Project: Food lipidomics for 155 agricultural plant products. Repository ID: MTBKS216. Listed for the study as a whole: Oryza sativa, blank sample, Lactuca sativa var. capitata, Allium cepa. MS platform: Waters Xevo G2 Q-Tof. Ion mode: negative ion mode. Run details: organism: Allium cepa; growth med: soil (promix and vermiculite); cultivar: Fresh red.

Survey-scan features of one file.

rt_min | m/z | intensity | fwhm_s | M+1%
11.49 | 130.0412 | 2.1e2 | 2 | -
11.50 | 938.5320 | 3.6e2 | 4 | -
11.50 | 127.0540 | 3.3e2 | 4 | -
11.50 | 322.7176 | 6.2e2 | 2 | -
11.50 | 672.4717 | 3.4e2 | 2 | -
11.50 | 670.4574 | 3.4e2 | 3 | -
11.51 | 673.4663 | 2.2e2 | 1 | -
11.51 | 255.8176 | 7.2e2 | 2 | -
11.52 | 693.4623 | 4.0e2 | 2 | -
11.53 | 187.9453 | 2.5e2 | 2 | -
11.54 | 320.7155 | 5.0e2 | 2 | -
11.54 | 951.5191 | 2.5e2 | 3 | -
11.54 | 322.7139 | 5.2e2 | 1 | -
11.54 | 937.5329 | 4.8e2 | 3 | -
11.54 | 136.0497 | 2.7e2 | 2 | -
11.54 | 142.8774 | 2.2e2 | 2 | -
11.55 | 696.4739 | 5.1e2 | 3 | 72
11.55 | 221.8455 | 2.1e2 | 1 | -
11.55 | 693.4476 | 3.8e2 | 3 | -
11.56 | 695.4623 | 4.7e2 | 2 | -
11.56 | 324.7153 | 2.8e2 | 3 | -
11.56 | 219.8452 | 4.0e2 | 5 | -
11.58 | 694.4560 | 4.2e2 | 3 | -
11.58 | 951.5087 | 3.1e2 | 2 | -
11.58 | 148.0515 | 3.0e2 | 2 | -
11.59 | 195.8098 | 3.6e2 | 4 | -
11.59 | 199.8046 | 2.4e2 | 7 | -
11.59 | 938.5329 | 2.1e2 | 3 | 69
11.59 | 669.4501 | 4.6e2 | 3 | -
11.59 | 187.9418 | 4.0e2 | 3 | -
11.60 | 485.2868 | 2.1e2 | 2 | -
11.61 | 286.7547 | 3.1e2 | 2 | -
11.62 | 937.5380 | 2.4e2 | 3 | -
11.62 | 120.0573 | 2.0e2 | 2 | -
11.63 | 195.8150 | 3.1e2 | 4 | -
11.63 | 673.4808 | 2.4e2 | 2 | -
11.63 | 144.8785 | 3.6e2 | 3 | -
11.63 | 691.4361 | 2.0e2 | 2 | -
11.64 | 106.0392 | 2.3e2 | 3 | -
11.65 | 144.8811 | 4.9e2 | 2 | -
11.65 | 123.0573 | 2.7e2 | 3 | -
11.65 | 182.8383 | 2.1e2 | 3 | -
11.65 | 146.9657 | 2.8e2 | 1 | -
11.66 | 697.4834 | 5.2e2 | 1 | -
11.66 | 672.4752 | 4.2e2 | 1 | -
11.66 | 101.9374 | 2.3e2 | 2 | -
11.66 | 320.7174 | 5.8e2 | 2 | -
11.66 | 106.0433 | 3.4e2 | 2 | -
11.67 | 734.4688 | 3.2e2 | 2 | -
11.67 | 146.9609 | 2.9e2 | 2 | -
11.67 | 937.5252 | 2.5e2 | 2 | -
11.68 | 159.9795 | 3.2e2 | 1 | -
11.68 | 282.9102 | 2.7e2 | 2 | -
11.69 | 695.4716 | 7.3e2 | 2 | 31
11.69 | 195.8096 | 3.3e2 | 3 | -
11.69 | 938.5416 | 3.1e2 | 2 | -
11.69 | 101.9331 | 2.8e2 | 2 | -
11.69 | 127.0480 | 2.0e2 | 3 | -
11.70 | 669.4483 | 7.4e2 | 5 | -
11.70 | 671.4699 | 7.0e2 | 2 | -
11.70 | 430.6334 | 5.9e2 | 2 | -
11.71 | 123.0577 | 3.1e2 | 2 | -
11.71 | 255.8245 | 3.1e2 | 2 | -
11.72 | 106.0391 | 2.0e2 | 2 | -
11.72 | 699.4914 | 3.6e2 | 1 | -
11.72 | 288.7566 | 2.6e2 | 2 | -
11.73 | 670.4531 | 3.2e2 | 3 | -
11.73 | 697.4812 | 2.3e2 | 2 | -
11.73 | 158.9729 | 8.1e2 | 1 | -
11.73 | 107.0229 | 3.1e2 | 1 | -
11.74 | 195.8096 | 3.0e2 | 4 | -
11.75 | 150.0698 | 2.8e2 | 2 | -
11.75 | 106.0393 | 3.8e2 | 3 | -
11.75 | 320.7150 | 4.4e2 | 4 | -
11.75 | 219.8424 | 3.9e2 | 3 | -
11.76 | 937.5215 | 2.0e2 | 2 | -
11.76 | 939.5246 | 2.5e2 | 2 | -
11.77 | 672.4678 | 4.5e2 | 7 | -
11.77 | 697.4706 | 3.4e2 | 1 | -
11.77 | 937.5405 | 4.0e2 | 4 | -
11.77 | 127.0529 | 2.8e2 | 2 | -
11.77 | 146.9649 | 2.3e2 | 5 | -
11.77 | 134.0323 | 2.2e2 | 2 | -
11.77 | 197.8064 | 6.6e2 | 2 | -
11.77 | 758.4708 | 2.7e2 | 2 | -
11.77 | 101.9335 | 2.5e2 | 4 | -
11.78 | 219.8457 | 5.0e2 | 5 | -
11.79 | 324.7100 | 4.8e2 | 1 | -
11.79 | 693.4461 | 3.6e2 | 3 | -
11.79 | 280.9161 | 2.3e2 | 2 | -
11.80 | 485.2795 | 3.4e2 | 2 | -
11.80 | 696.4632 | 4.9e2 | 2 | -
11.81 | 123.0575 | 2.0e2 | 4 | -
11.81 | 322.7106 | 3.2e2 | 2 | -
11.82 | 144.8812 | 5.2e2 | 8 | -
11.83 | 696.4737 | 3.5e2 | 2 | -
11.83 | 282.9127 | 2.8e2 | 1 | -
11.83 | 694.4546 | 2.2e2 | 3 | -
11.84 | 231.9324 | 2.2e2 | 2 | -
11.85 | 696.4821 | 2.6e2 | 1 | -
11.85 | 670.4633 | 2.2e2 | 4 | -
11.85 | 756.4490 | 2.3e2 | 3 | -
11.86 | 320.7170 | 4.4e2 | 2 | -
11.87 | 318.7222 | 2.7e2 | 3 | -
11.87 | 669.4523 | 6.7e2 | 7 | -
11.88 | 187.9427 | 4.0e2 | 2 | -
11.88 | 693.4606 | 3.2e2 | 2 | -
11.88 | 695.4732 | 8.2e2 | 4 | 64
11.88 | 937.5471 | 2.7e2 | 2 | -
11.88 | 148.0496 | 2.1e2 | 1 | -
11.89 | 485.2797 | 3.8e2 | 2 | -
11.90 | 219.8438 | 6.6e2 | 2 | -
11.90 | 123.0539 | 3.7e2 | 1 | -
11.90 | 157.9295 | 2.0e2 | 4 | -
11.91 | 324.7065 | 3.6e2 | 1 | -
11.91 | 697.4731 | 3.2e2 | 3 | -
11.92 | 142.8853 | 4.7e2 | 2 | -
11.92 | 231.9305 | 2.0e2 | 1 | -
11.92 | 142.8821 | 3.4e2 | 4 | -
11.92 | 127.0497 | 2.3e2 | 4 | -
11.93 | 672.4800 | 3.8e2 | 2 | -
11.93 | 146.9638 | 3.3e2 | 2 | -
11.93 | 693.4542 | 4.5e2 | 1 | -
11.93 | 320.7211 | 2.9e2 | 2 | -
11.94 | 937.5275 | 2.8e2 | 2 | -
11.94 | 106.0437 | 2.0e2 | 2 | -
11.96 | 195.8110 | 3.8e2 | 3 | -
11.96 | 697.4829 | 2.8e2 | 7 | -
11.96 | 120.0581 | 2.2e2 | 1 | -
11.96 | 106.0400 | 3.4e2 | 1 | -
11.96 | 162.8385 | 2.0e2 | 3 | -
11.97 | 138.0208 | 2.0e2 | 4 | -
11.98 | 951.5166 | 3.6e2 | 2 | -
11.98 | 696.4776 | 4.2e2 | 1 | -
11.98 | 124.0521 | 2.5e2 | 2 | -
11.99 | 195.8140 | 2.4e2 | 2 | -
11.99 | 197.8070 | 3.4e2 | 2 | -
12.00 | 322.7146 | 4.3e2 | 2 | -
12.00 | 254.8689 | 2.1e2 | 1 | -
12.00 | 134.0348 | 2.0e2 | 2 | -
12.01 | 219.8431 | 3.9e2 | 2 | -
12.01 | 123.0580 | 2.4e2 | 6 | -
12.01 | 112.9855 | 2.0e2 | 1 | -
12.01 | 144.8819 | 4.2e2 | 4 | -
12.01 | 693.4433 | 3.9e2 | 4 | -
12.01 | 286.7562 | 2.8e2 | 2 | -
12.03 | 696.4626 | 2.6e2 | 3 | -
12.03 | 148.0516 | 2.6e2 | 2 | -
12.03 | 197.8098 | 4.9e2 | 2 | -
12.04 | 144.8828 | 5.1e2 | 3 | -
12.04 | 199.8067 | 2.0e2 | 2 | -
12.04 | 670.4598 | 3.8e2 | 2 | -
12.05 | 952.4989 | 3.0e2 | 1 | -
12.05 | 322.7214 | 2.8e2 | 2 | -
12.05 | 697.4771 | 2.6e2 | 5 | -
12.05 | 318.7199 | 2.6e2 | 1 | -
12.05 | 148.0556 | 1.9e2 | 2 | -
12.06 | 696.4723 | 3.0e2 | 2 | -
12.06 | 691.4312 | 2.5e2 | 3 | -
12.06 | 324.7175 | 3.3e2 | 3 | -
12.07 | 195.8098 | 7.4e2 | 2 | -
12.07 | 255.8249 | 2.1e2 | 2 | -
12.08 | 951.5053 | 2.2e2 | 1 | -
12.08 | 286.7595 | 2.0e2 | 4 | -
12.09 | 221.8419 | 2.6e2 | 3 | -
12.09 | 938.5348 | 2.2e2 | 5 | -
12.10 | 288.7524 | 2.1e2 | 2 | -
12.11 | 144.8829 | 4.2e2 | 2 | -
12.11 | 142.8871 | 2.6e2 | 2 | -
12.11 | 187.9443 | 2.2e2 | 1 | -
12.11 | 182.8331 | 2.1e2 | 3 | -
12.11 | 672.4626 | 4.8e2 | 3 | 42
12.11 | 324.7115 | 2.0e2 | 3 | -
12.11 | 485.2727 | 3.5e2 | 2 | -
12.11 | 322.7168 | 3.2e2 | 4 | -
12.12 | 669.4501 | 6.6e2 | 3 | -
12.12 | 219.8417 | 3.7e2 | 2 | -
12.12 | 134.0372 | 3.7e2 | 2 | -
12.13 | 670.4477 | 4.9e2 | 3 | -
12.13 | 697.4641 | 4.4e2 | 3 | -
12.14 | 142.8823 | 3.4e2 | 4 | -
12.14 | 123.0547 | 2.5e2 | 2 | -
12.14 | 197.8086 | 3.1e2 | 2 | -
12.14 | 134.0337 | 2.8e2 | 3 | -
12.16 | 127.0510 | 2.4e2 | 4 | -
12.16 | 148.0497 | 2.4e2 | 2 | -
12.16 | 101.9350 | 2.3e2 | 3 | -
12.16 | 428.6368 | 2.2e2 | 2 | -
12.17 | 695.4695 | 8.4e2 | 2 | 60
12.17 | 187.9424 | 2.5e2 | 5 | -
12.18 | 221.8417 | 2.2e2 | 3 | -
12.18 | 693.4541 | 4.9e2 | 2 | -
12.18 | 320.7157 | 3.9e2 | 5 | -
12.18 | 146.9671 | 3.7e2 | 2 | -
12.18 | 324.7168 | 2.1e2 | 5 | -
12.19 | 139.0101 | 2.5e2 | 1 | -
12.19 | 110.0377 | 2.6e2 | 2 | -
12.19 | 938.5412 | 2.2e2 | 2 | -
12.19 | 673.4827 | 2.0e2 | 3 | -
12.21 | 219.8495 | 2.5e2 | 4 | -
12.21 | 142.8828 | 3.7e2 | 5 | -
12.21 | 101.9321 | 2.3e2 | 1 | -
12.21 | 694.4677 | 2.3e2 | 2 | -
12.21 | 670.4618 | 2.3e2 | 2 | -
12.22 | 134.0354 | 2.3e2 | 2 | -
12.22 | 691.4447 | 3.7e2 | 2 | -
12.23 | 485.2798 | 3.2e2 | 2 | -
12.23 | 670.4514 | 3.7e2 | 4 | -
12.23 | 693.4528 | 3.3e2 | 2 | -
12.23 | 729.4093 | 1.9e2 | 3 | -
12.24 | 231.9312 | 2.1e2 | 3 | -
12.24 | 697.4800 | 4.0e2 | 6 | -
12.24 | 322.7142 | 3.6e2 | 4 | -
12.25 | 144.8854 | 4.5e2 | 1 | -
12.25 | 696.4617 | 3.6e2 | 4 | -
12.25 | 122.0375 | 2.0e2 | 2 | -
12.26 | 180.8381 | 8.6e2 | 2 | -
12.26 | 669.4302 | 4.9e2 | 2 | -
12.26 | 951.5052 | 2.4e2 | 3 | -
12.26 | 758.4572 | 2.6e2 | 2 | -
12.26 | 146.9665 | 2.3e2 | 3 | -
12.27 | 221.8431 | 3.1e2 | 4 | -
12.28 | 127.0513 | 3.5e2 | 2 | -
12.28 | 691.4321 | 2.4e2 | 1 | -
12.29 | 134.0400 | 4.9e2 | 1 | -
12.29 | 197.8066 | 3.7e2 | 3 | -
12.29 | 320.7133 | 3.3e2 | 2 | -
12.30 | 139.0033 | 3.6e2 | 2 | -
12.30 | 146.9638 | 5.5e2 | 1 | -
12.30 | 112.9971 | 2.5e2 | 2 | -
12.30 | 144.8814 | 5.7e2 | 5 | -
12.30 | 670.4536 | 3.1e2 | 1 | -
12.31 | 136.0523 | 2.6e2 | 4 | -
12.31 | 157.9334 | 2.0e2 | 2 | -
12.32 | 320.7191 | 5.0e2 | 2 | -
12.32 | 322.7155 | 4.2e2 | 5 | -
12.32 | 669.4546 | 5.8e2 | 4 | -
12.33 | 123.0546 | 3.3e2 | 3 | -
12.34 | 106.0376 | 3.8e2 | 2 | -
12.34 | 673.4707 | 3.4e2 | 2 | -
12.34 | 187.9453 | 2.9e2 | 2 | -
12.34 | 139.0479 | 2.6e2 | 2 | -
12.34 | 671.4717 | 7.7e2 | 3 | -
12.34 | 485.2747 | 2.1e2 | 2 | -
12.35 | 158.9738 | 6.7e2 | 3 | -
12.35 | 324.7134 | 2.1e2 | 1 | -
12.35 | 320.7134 | 3.1e2 | 3 | -
12.35 | 142.8824 | 4.6e2 | 4 | -
12.36 | 197.8078 | 3.1e2 | 6 | -
12.36 | 697.4741 | 3.1e2 | 10 | -
12.36 | 219.8452 | 3.5e2 | 4 | -
12.36 | 693.4529 | 3.4e2 | 3 | -
12.36 | 195.8111 | 3.1e2 | 4 | -
12.36 | 257.8153 | 2.3e2 | 4 | -
12.37 | 695.4652 | 7.2e2 | 7 | -
12.37 | 293.1731 | 2.1e2 | 2 | -
12.37 | 146.9648 | 3.0e2 | 2 | -
12.38 | 139.0037 | 3.8e2 | 2 | -
12.38 | 432.6229 | 2.6e2 | 2 | -
12.39 | 113.0014 | 4.5e2 | 2 | -
12.39 | 696.4740 | 4.4e2 | 4 | -
12.39 | 697.4862 | 3.8e2 | 2 | -
12.39 | 144.8860 | 3.6e2 | 2 | -
12.40 | 324.7138 | 2.3e2 | 1 | -
12.40 | 669.4662 | 4.4e2 | 2 | -
12.40 | 124.0555 | 2.6e2 | 2 | -
12.40 | 320.7168 | 4.8e2 | 3 | -
12.41 | 106.0423 | 2.6e2 | 4 | -
12.41 | 695.4619 | 7.9e2 | 2 | -
12.42 | 199.8054 | 2.1e2 | 2 | -
12.42 | 146.9617 | 2.0e2 | 2 | -
12.43 | 693.4547 | 3.3e2 | 2 | -
12.43 | 127.0533 | 2.9e2 | 2 | -
12.43 | 112.9979 | 2.4e2 | 1 | -
12.44 | 219.8462 | 5.0e2 | 2 | -
12.44 | 146.9641 | 3.3e2 | 3 | -
12.45 | 124.0511 | 3.2e2 | 2 | -
12.46 | 669.4513 | 5.6e2 | 4 | 61
12.46 | 673.4815 | 2.7e2 | 3 | -
12.47 | 150.0633 | 4.6e2 | 2 | -
12.47 | 139.0087 | 2.8e2 | 3 | -
12.47 | 937.5302 | 2.7e2 | 2 | -
12.47 | 134.0328 | 2.6e2 | 2 | -
12.47 | 199.8006 | 5.3e2 | 1 | -
12.47 | 123.0571 | 3.5e2 | 1 | -
12.48 | 221.8431 | 4.4e2 | 3 | -
12.48 | 669.4549 | 3.5e2 | 3 | -
12.48 | 697.4821 | 2.6e2 | 2 | -
12.48 | 672.4691 | 4.6e2 | 2 | -
12.48 | 320.7144 | 4.3e2 | 4 | -
12.49 | 187.9407 | 2.1e2 | 3 | -
12.49 | 696.4681 | 3.6e2 | 3 | -
12.49 | 106.0407 | 2.7e2 | 5 | -
12.50 | 197.8101 | 5.1e2 | 2 | -
12.50 | 110.0356 | 2.0e2 | 2 | -
12.51 | 697.4672 | 2.8e2 | 2 | -
12.52 | 146.9657 | 2.8e2 | 2 | -
12.52 | 195.8116 | 3.6e2 | 3 | -
12.52 | 146.8760 | 2.0e2 | 3 | -
12.53 | 699.4842 | 2.1e2 | 2 | -
12.53 | 144.8811 | 6.8e2 | 2 | -
12.54 | 318.7196 | 3.0e2 | 2 | -
12.54 | 937.5315 | 3.6e2 | 1 | -
12.55 | 221.8444 | 3.4e2 | 1 | -
12.55 | 696.4665 | 4.9e2 | 4 | -
12.55 | 142.8850 | 4.0e2 | 2 | -
12.55 | 673.4809 | 3.4e2 | 2 | -
12.55 | 187.9445 | 2.7e2 | 4 | -
12.55 | 729.4264 | 2.1e2 | 2 | -
12.55 | 136.0515 | 2.0e2 | 3 | -
12.56 | 123.0546 | 3.1e2 | 2 | -
12.57 | 107.0260 | 2.2e2 | 2 | -
12.57 | 106.0395 | 2.0e2 | 2 | -
12.57 | 430.6229 | 3.6e2 | 3 | -
12.58 | 320.7189 | 4.4e2 | 7 | -
12.58 | 697.4733 | 4.1e2 | 3 | -
12.58 | 144.8799 | 4.8e2 | 2 | -
12.59 | 693.4458 | 5.4e2 | 2 | -
12.59 | 672.4621 | 6.9e2 | 3 | -
12.60 | 322.7181 | 5.6e2 | 4 | -
12.60 | 219.8442 | 2.4e2 | 4 | -
12.60 | 124.0511 | 2.0e2 | 2 | -
12.61 | 322.7082 | 6.0e2 | 3 | -
12.62 | 951.4934 | 2.1e2 | 3 | -
12.63 | 322.7123 | 4.8e2 | 3 | -
12.63 | 673.4772 | 3.7e2 | 2 | -
12.63 | 187.9400 | 2.2e2 | 3 | -
12.64 | 691.4336 | 2.3e2 | 8 | -
12.65 | 142.8809 | 2.8e2 | 5 | -
12.66 | 219.8412 | 4.0e2 | 2 | -
12.66 | 221.8410 | 2.3e2 | 3 | -
12.66 | 134.0378 | 3.5e2 | 2 | -
12.66 | 136.0531 | 2.0e2 | 2 | -
12.67 | 670.4558 | 4.9e2 | 3 | -
12.67 | 148.0502 | 2.0e2 | 4 | -
12.67 | 142.8851 | 7.1e2 | 1 | -
12.67 | 146.9669 | 2.6e2 | 5 | -
12.69 | 672.4688 | 6.7e2 | 3 | -
12.69 | 127.0514 | 3.0e2 | 3 | -
12.69 | 124.0510 | 3.6e2 | 2 | -
12.69 | 221.8455 | 2.8e2 | 2 | -
12.70 | 123.0582 | 2.7e2 | 3 | -
12.70 | 870.6308 | 2.0e2 | 3 | -
12.70 | 174.9588 | 2.3e2 | 1 | -
12.71 | 669.4456 | 7.6e2 | 3 | -
12.71 | 673.4702 | 4.2e2 | 3 | -
12.71 | 107.0270 | 2.2e2 | 2 | -
12.71 | 257.8180 | 2.7e2 | 1 | -
12.72 | 697.4822 | 3.9e2 | 2 | -
12.72 | 160.8453 | 3.4e2 | 2 | -
12.72 | 106.0409 | 2.3e2 | 2 | -
12.72 | 130.9668 | 2.0e2 | 2 | -
12.72 | 219.8468 | 7.3e2 | 3 | -
12.72 | 322.7124 | 5.2e2 | 3 | -
12.72 | 255.8185 | 3.6e2 | 2 | -
12.72 | 791.4006 | 2.1e2 | 3 | -
12.73 | 137.0053 | 4.1e2 | 2 | -
12.73 | 134.0375 | 2.6e2 | 2 | -
12.73 | 120.0548 | 2.9e2 | 2 | -
12.74 | 696.4618 | 5.4e2 | 3 | -
12.74 | 670.4466 | 3.7e2 | 3 | -
12.74 | 146.9645 | 2.7e2 | 4 | -
12.75 | 123.0530 | 2.2e2 | 1 | -
12.75 | 136.0531 | 2.0e2 | 2 | -
12.75 | 693.4491 | 8.2e2 | 2 | -
12.75 | 106.0396 | 3.1e2 | 1 | -
12.75 | 694.4644 | 3.0e2 | 2 | -
12.76 | 224.8981 | 2.8e2 | 2 | -
12.76 | 142.8829 | 3.6e2 | 5 | -
12.76 | 197.8075 | 2.3e2 | 2 | -
12.76 | 187.9428 | 2.2e2 | 3 | -
12.77 | 110.0262 | 4.1e2 | 3 | -
12.77 | 134.0338 | 2.2e2 | 2 | -
12.77 | 870.6088 | 3.2e2 | 2 | -
12.77 | 195.8100 | 2.3e2 | 3 | -
12.77 | 182.8391 | 2.1e2 | 2 | -
12.78 | 320.7156 | 5.0e2 | 3 | -
12.79 | 123.0568 | 3.6e2 | 2 | -
12.79 | 158.9790 | 4.2e2 | 2 | -
12.79 | 124.0500 | 3.0e2 | 2 | -
12.79 | 263.8852 | 2.4e2 | 1 | -
12.79 | 112.9901 | 2.1e2 | 3 | -
12.80 | 146.9651 | 3.7e2 | 2 | -
12.80 | 696.4733 | 3.7e2 | 2 | -
12.80 | 322.7122 | 4.9e2 | 3 | -
12.80 | 697.4711 | 4.7e2 | 3 | -
12.80 | 144.9223 | 2.3e2 | 2 | -
12.81 | 100.9326 | 6.3e2 | 2 | -
12.82 | 144.8801 | 3.8e2 | 4 | -
12.82 | 263.8895 | 5.1e2 | 2 | -
12.82 | 870.6193 | 2.3e2 | 4 | -
12.83 | 160.8407 | 4.5e2 | 2 | -
12.84 | 693.4496 | 4.3e2 | 1 | 41
12.84 | 697.4778 | 6.0e2 | 2 | -
12.85 | 107.0225 | 2.4e2 | 2 | -
12.85 | 691.4362 | 2.4e2 | 4 | -
12.85 | 100.9309 | 5.5e2 | 1 | -
12.85 | 670.4527 | 3.0e2 | 7 | -
12.85 | 134.0361 | 2.4e2 | 2 | -
12.86 | 158.9783 | 4.2e2 | 3 | -
